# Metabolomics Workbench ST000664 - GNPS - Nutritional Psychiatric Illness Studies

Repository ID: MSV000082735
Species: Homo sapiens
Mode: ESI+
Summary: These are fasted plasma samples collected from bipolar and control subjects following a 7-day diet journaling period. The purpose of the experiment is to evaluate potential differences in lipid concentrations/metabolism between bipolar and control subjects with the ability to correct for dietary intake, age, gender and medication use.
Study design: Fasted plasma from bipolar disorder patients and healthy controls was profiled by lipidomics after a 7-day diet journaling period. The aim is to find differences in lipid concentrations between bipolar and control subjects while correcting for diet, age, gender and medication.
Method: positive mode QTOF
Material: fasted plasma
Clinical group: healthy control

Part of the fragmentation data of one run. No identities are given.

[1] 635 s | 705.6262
59.0631 31
147.1175 2
175.1464 2
184.0747 3
187.1449 1
243.2063 1
245.2160 2
247.2434 1
273.2487 3
287.2750 2
369.3518 31
688.4843 6
705.6227 100

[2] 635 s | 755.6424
59.0625 14
184.0733 4
369.3440 3
485.3673 7
495.4301 7
670.5569 4
696.5856 29
738.6398 13
755.6341 100

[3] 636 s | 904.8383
603.5306 29
604.5343 95
605.5367 100
606.5455 3
887.7919 8

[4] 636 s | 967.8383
59.0622 5
881.7916 1
882.7556 21
907.7776 1
908.6822 1
950.8089 3
967.8361 100

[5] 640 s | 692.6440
369.3511 44
370.3551 100
371.3588 64

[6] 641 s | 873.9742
573.4896 17
574.4905 33
574.5889 90
575.5000 72
575.5280 15
576.4995 100
577.5134 21
599.5030 38
600.5074 78
600.6058 10
601.5099 34
601.5434 11
602.5084 12
815.6877 22
856.7374 31
856.7782 31
856.8203 22
856.8633 20

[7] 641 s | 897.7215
265.2770 1
577.5166 1
577.5319 1
599.5000 1
614.6208 1
625.5173 1
881.6757 1
881.7460 12
897.7245 100

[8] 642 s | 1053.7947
116.9681 4
195.0368 94
1053.8030 100

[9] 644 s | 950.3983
612.8867 2
613.8878 20
614.8886 2
644.9332 4
645.9453 40
646.9514 4
907.7711 2
950.4008 100

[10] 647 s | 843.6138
116.9687 4
195.0362 100
785.5887 3
843.6179 23

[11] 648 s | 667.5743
147.1175 3
161.1330 4
369.3512 77
370.3548 100

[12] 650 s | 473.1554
116.9684 12
195.0362 73
237.0827 100
279.0948 11
473.1566 17

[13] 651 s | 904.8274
265.2527 4
577.5159 33
603.5304 76
605.5449 100
607.5598 6
631.5621 35
887.8001 9
901.9161 3
904.8233 88

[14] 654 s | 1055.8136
116.9682 3
195.0367 75
421.2031 3
477.2618 5
533.3287 6
757.6086 18
785.6055 66
910.7758 4
1037.9985 3
1055.8206 100

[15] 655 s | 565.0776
116.9688 3
195.0364 22
310.9927 6
329.0057 13
371.0524 100
565.0780 14

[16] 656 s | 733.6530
59.0634 36
184.0741 40
195.0357 17
369.3651 6
673.5817 47
674.5768 62
674.6041 100
674.6279 8
733.6519 16

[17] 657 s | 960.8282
175.0737 3
415.3594 6
441.3706 5
645.5196 13
673.5118 15
737.6401 100
943.8021 56
960.8246 67

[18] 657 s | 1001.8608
59.0639 10
690.6792 3
807.5219 5
807.5699 5
1001.8497 100

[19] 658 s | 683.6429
59.0644 52
237.0808 9
355.0650 5
369.3377 6
369.3485 9
369.3600 37
561.8524 2
623.3223 2
666.4863 8
683.6365 100

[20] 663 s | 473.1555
116.9684 13
134.9783 3
195.0360 69
237.0835 100
279.0940 11
473.1569 20

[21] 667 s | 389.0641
116.9682 25
134.9785 4
195.0359 100
371.0521 20
389.0636 7

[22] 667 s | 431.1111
116.9679 15
195.0357 66
237.0826 100
431.1084 9

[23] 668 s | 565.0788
195.0361 21
268.9496 4
310.9954 5
329.0067 13
353.0419 4
371.0529 100
565.0786 6

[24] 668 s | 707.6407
59.0618 39
59.0836 4
184.0652 5
195.0377 4
369.3469 29
371.3642 2
630.5535 3
647.5589 22
648.5589 13
648.5906 29
690.6461 13
707.6441 100

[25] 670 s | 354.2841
59.0515 13
87.0471 7
103.0774 40
116.9643 3
119.0717 2
145.1154 1
163.1335 8
175.1316 35
232.9850 3
273.2654 2
294.0128 8
294.0643 3
295.1908 3
319.2587 4
337.2391 3
354.2820 100

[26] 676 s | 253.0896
59.0632 42
116.9686 68
134.9791 6
152.9899 3
195.0363 100
253.0897 12

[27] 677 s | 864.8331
549.4860 6
551.4888 6
563.5223 10
563.5452 12
565.5115 6
565.5512 56
577.5113 16
577.5321 8
579.5336 5
579.5544 5
591.5668 100
593.5834 22
619.6048 6
782.5575 9
806.5654 27
847.8030 17
847.8276 5
864.8281 96

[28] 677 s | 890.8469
547.4755 4
563.5408 3
575.4993 8
577.5161 5
589.5577 6
591.5680 51
593.5828 26
603.5228 3
617.5868 39
619.5974 14
621.6379 2
645.6165 12
647.6374 2
808.5590 2
808.5892 7
873.8142 7
873.8385 5
890.8423 100

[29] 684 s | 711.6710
59.0636 42
128.9564 3
195.0324 3
313.2935 4
370.3542 2
410.3866 6
468.4026 1
517.3736 4
569.3141 12
573.2693 6
578.5054 3
614.4732 3
651.8211 11
651.9617 3
694.4616 5
711.6723 100

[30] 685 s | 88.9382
71.0666 1
71.0749 2
74.9207 4
75.9280 1
88.9385 100

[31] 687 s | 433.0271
116.9689 6
186.9948 13
195.0294 6
195.0368 9
196.0397 9
197.0391 5
217.0148 16
237.0812 6
238.0875 7
238.9995 100
239.0885 14
268.9987 11
314.9787 8
373.2216 3
433.0279 34

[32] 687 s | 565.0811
195.0356 26
268.9491 3
310.9954 5
329.0072 13
353.0485 3
371.0519 100
565.0780 11

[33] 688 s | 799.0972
217.0171 52
393.0316 3
411.0436 100
605.0710 30
799.1008 14

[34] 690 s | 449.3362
59.0631 78
116.9713 3
195.0363 14
197.0408 3
217.0163 3
239.0005 6
254.9757 3
255.0886 3
255.1835 4
255.2833 3
284.9693 3
318.9900 3
321.0081 4
360.9733 4
388.9925 3
389.0438 3
389.2738 3
449.3377 100

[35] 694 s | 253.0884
59.0637 42
116.9690 66
134.9793 5
195.0367 100
253.0897 11

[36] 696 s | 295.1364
116.9686 50
134.9787 6
195.0360 92
237.0831 100
295.1342 4

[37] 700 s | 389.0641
116.9687 26
134.9789 4
195.0364 100
371.0526 22
389.0640 7

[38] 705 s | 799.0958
217.0178 58
411.0460 100
587.0602 4
605.0740 32
799.0989 18

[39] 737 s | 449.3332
59.0632 82
195.0360 15
196.0433 3
197.0414 5
232.9833 3
238.9976 7
254.9758 3
255.0956 3
320.9984 4
345.0023 3
368.3357 3
388.9526 4
388.9777 3
389.0046 3
389.0286 3
449.3378 100

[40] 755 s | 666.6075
369.3508 100
666.6160 34

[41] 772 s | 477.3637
59.0631 50
105.0289 5
195.0350 28
217.0181 18
223.0277 8
226.9884 16
238.9975 6
241.1035 11
269.0327 18
283.2267 13
314.9867 10
390.9960 9
398.9397 5
416.9892 7
417.0561 13
442.3269 5
460.2752 15
477.3692 100

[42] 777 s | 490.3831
59.0621 6
100.1134 45
116.9677 13
195.0353 65
196.0401 42
237.0829 91
238.0858 98
254.0881 4
295.1364 10
296.1423 24
393.3189 3
432.1101 17
455.3230 4
490.3842 100

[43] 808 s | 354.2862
59.0519 10
87.0461 5
101.0984 2
103.0765 46
163.1342 5
175.1336 26
186.9960 4
232.9826 3
233.9868 5
268.9978 4
271.9731 4
273.2548 2
294.0034 4
294.9390 2
319.2645 2
337.2397 2
337.2643 3
354.2844 100

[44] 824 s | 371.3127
59.0629 24
116.9685 45
129.0558 4
134.9780 4
159.0154 3
184.8549 4
195.0360 100
232.9825 6
268.2620 8
268.9493 10
293.0037 4
310.9953 14
329.0060 25
353.0449 7

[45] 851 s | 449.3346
59.0631 86
116.9691 3
195.0348 8
196.0420 3
197.0334 3
238.9978 7
253.0957 3
255.1016 5
388.9709 3
449.3358 100

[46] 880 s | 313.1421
59.0629 8
62.9837 3
91.0556 83
105.0302 20
121.0285 3
149.0237 100
187.0306 8
205.0856 28
217.0148 3
226.9884 17
269.0334 21
296.1910 5
313.1414 47

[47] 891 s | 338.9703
59.0623 7
98.9772 19
116.9706 7
158.9981 29
180.9774 7
195.0364 7
218.9457 6
219.0142 11
219.0525 11
239.0455 11
256.9656 91
274.9745 17
278.9046 15
278.9773 9
279.0492 24
281.0927 30
320.9627 14
338.9668 100

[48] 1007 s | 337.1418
59.0630 33
104.9956 4
186.9950 6
201.0470 22
216.9500 4
217.0164 4
232.9792 4
254.9803 6
276.9480 4
276.9622 5
277.0290 8
278.0221 4
279.0930 100
337.1453 41

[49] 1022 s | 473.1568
116.9681 16
134.9783 3
195.0358 75
237.0826 100
279.0908 11
390.9667 4
473.1566 17

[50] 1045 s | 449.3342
59.0632 100
195.0370 9
238.9975 4
254.0949 3
318.9925 4
361.0349 3
388.9273 4
388.9785 3
449.3362 100

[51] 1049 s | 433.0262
186.9967 5
195.0359 9
196.0392 5
217.0176 12
221.0069 5
237.0841 5
238.0854 7
239.0002 100
239.0888 11
263.0538 10
268.9967 9
303.0117 5
314.9864 8
345.0565 11
347.9560 6
372.8653 5
372.9400 5
433.0266 40

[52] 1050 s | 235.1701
57.0734 5
98.9762 13
108.9281 2
114.9513 9
128.9674 3
132.9648 6
133.9713 2
156.9989 4
157.0171 4
158.0137 12
161.1480 2
176.0236 2
179.1070 21
193.0212 19
217.0175 35
217.0491 4
218.1085 4
235.1695 100

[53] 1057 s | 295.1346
116.9686 50
134.9791 6
195.0362 93
237.0834 100
295.1372 3

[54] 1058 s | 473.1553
116.9691 16
134.9787 4
195.0362 68
237.0827 100
279.0913 12
390.9580 4
390.9784 4

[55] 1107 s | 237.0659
88.9383 6
98.9764 49
114.9546 5
116.9687 100
134.9793 8
158.9971 31
159.0331 11
177.0079 5
177.0393 3
195.0365 84
219.0177 4
219.0524 5
